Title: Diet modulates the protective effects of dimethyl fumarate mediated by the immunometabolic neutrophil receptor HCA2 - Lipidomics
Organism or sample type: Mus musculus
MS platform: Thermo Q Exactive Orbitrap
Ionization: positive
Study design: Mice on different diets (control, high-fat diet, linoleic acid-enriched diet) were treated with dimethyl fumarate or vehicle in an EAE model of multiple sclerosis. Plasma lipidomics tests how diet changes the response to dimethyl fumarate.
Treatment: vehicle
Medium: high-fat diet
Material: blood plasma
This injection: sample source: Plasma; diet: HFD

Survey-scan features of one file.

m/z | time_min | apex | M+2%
908.565 | 2.96 | 1.8e6 | -
1001.958 | 2.96 | 1.7e6 | -
935.594 | 2.96 | 1.7e6 | -
659.093 | 2.96 | 1.4e6 | -
644.418 | 2.96 | 1.4e6 | -
934.585 | 2.96 | 1.2e6 | -
993.621 | 2.96 | 1.2e6 | -
615.066 | 2.96 | 1.0e6 | -
752.476 | 2.96 | 9.9e5 | -
979.619 | 2.96 | 9.0e5 | -
459.245 | 3.02 | 8.9e6 | -
869.880 | 3.02 | 8.1e6 | -
884.555 | 3.02 | 7.6e6 | -
825.853 | 3.02 | 5.9e6 | -
701.446 | 3.02 | 3.1e6 | -
1017.301 | 3.02 | 2.2e6 | -
869.559 | 3.02 | 2.1e6 | -
689.937 | 3.02 | 2.0e6 | -
847.545 | 3.02 | 1.7e6 | -
842.206 | 3.02 | 1.6e6 | -
1031.637 | 3.06 | 4.3e6 | -
426.355 | 3.06 | 3.9e6 | -
827.866 | 3.06 | 1.8e6 | -
825.532 | 3.06 | 1.7e6 | -
1032.142 | 3.06 | 1.5e6 | -
1252.276 | 3.06 | 1.1e6 | -
1261.313 | 3.11 | 9.0e6 | -
1003.155 | 3.11 | 4.6e6 | -
1029.623 | 3.11 | 4.5e6 | -
812.520 | 3.11 | 3.0e6 | -
871.892 | 3.11 | 2.7e6 | -
849.864 | 3.11 | 2.1e6 | -
1075.670 | 3.11 | 1.3e6 | -
1295.807 | 3.11 | 1.3e6 | -
811.178 | 3.16 | 5.4e6 | -
1513.010 | 3.16 | 5.2e6 | -
1522.488 | 3.16 | 4.5e6 | -
1274.825 | 3.16 | 4.4e6 | -
857.554 | 3.16 | 3.1e6 | -
460.249 | 3.16 | 2.8e6 | -
841.870 | 3.16 | 2.6e6 | -
1026.656 | 3.16 | 2.3e6 | -
820.511 | 3.16 | 2.1e6 | -
835.188 | 3.16 | 1.7e6 | -
791.162 | 3.16 | 1.6e6 | -
805.503 | 3.16 | 1.5e6 | -
724.467 | 3.16 | 1.4e6 | -
1534.994 | 3.21 | 1.0e7 | -
454.290 | 3.21 | 6.1e6 | -
796.503 | 3.21 | 3.5e6 | -
1093.713 | 3.21 | 3.3e6 | -
781.827 | 3.21 | 3.0e6 | -
767.153 | 3.21 | 2.8e6 | -
1056.641 | 3.21 | 2.0e6 | -
1097.687 | 3.21 | 1.3e6 | -
309.276 | 3.21 | 1.2e6 | -
1562.012 | 3.25 | 9.3e6 | -
511.385 | 3.25 | 5.2e6 | -
827.193 | 3.25 | 2.6e6 | -
1052.672 | 3.25 | 2.4e6 | -
752.811 | 3.25 | 2.3e6 | -
1090.695 | 3.25 | 1.9e6 | -
339.287 | 3.25 | 1.3e6 | -
1588.027 | 3.31 | 7.0e6 | -
1081.650 | 3.31 | 3.0e6 | -
767.820 | 3.31 | 2.1e6 | -
762.491 | 3.31 | 2.0e6 | -
901.581 | 3.31 | 1.9e6 | -
492.304 | 3.31 | 1.5e6 | -
651.427 | 3.31 | 1.4e6 | -
480.305 | 3.36 | 7.3e6 | -
487.349 | 3.36 | 6.3e6 | -
551.378 | 3.36 | 6.2e6 | -
733.142 | 3.36 | 4.9e6 | -
560.308 | 3.36 | 4.8e6 | -
1025.158 | 3.36 | 3.0e6 | -
747.816 | 3.36 | 2.9e6 | -
1031.696 | 3.36 | 2.5e6 | -
607.402 | 3.36 | 1.4e6 | -
621.742 | 3.36 | 1.4e6 | -
636.419 | 3.36 | 1.3e6 | -
777.836 | 3.36 | 1.2e6 | -
862.009 | 3.36 | 1.2e6 | -
923.597 | 3.36 | 1.1e6 | -
612.321 | 3.36 | 1.0e6 | -
945.610 | 3.36 | 9.3e5 | -
674.440 | 3.41 | 9.8e6 | -
689.116 | 3.41 | 8.3e6 | -
703.791 | 3.41 | 7.1e6 | -
718.466 | 3.41 | 5.1e6 | -
1002.645 | 3.41 | 3.8e6 | -
848.509 | 3.41 | 3.1e6 | -
1091.696 | 3.41 | 2.3e6 | -
892.535 | 3.41 | 2.2e6 | -
562.344 | 3.41 | 1.9e6 | -
839.996 | 3.41 | 1.8e6 | -
879.571 | 3.41 | 1.5e6 | -
1046.666 | 3.41 | 1.3e6 | -
666.102 | 3.41 | 8.6e5 | -
622.411 | 3.41 | 6.6e5 | -
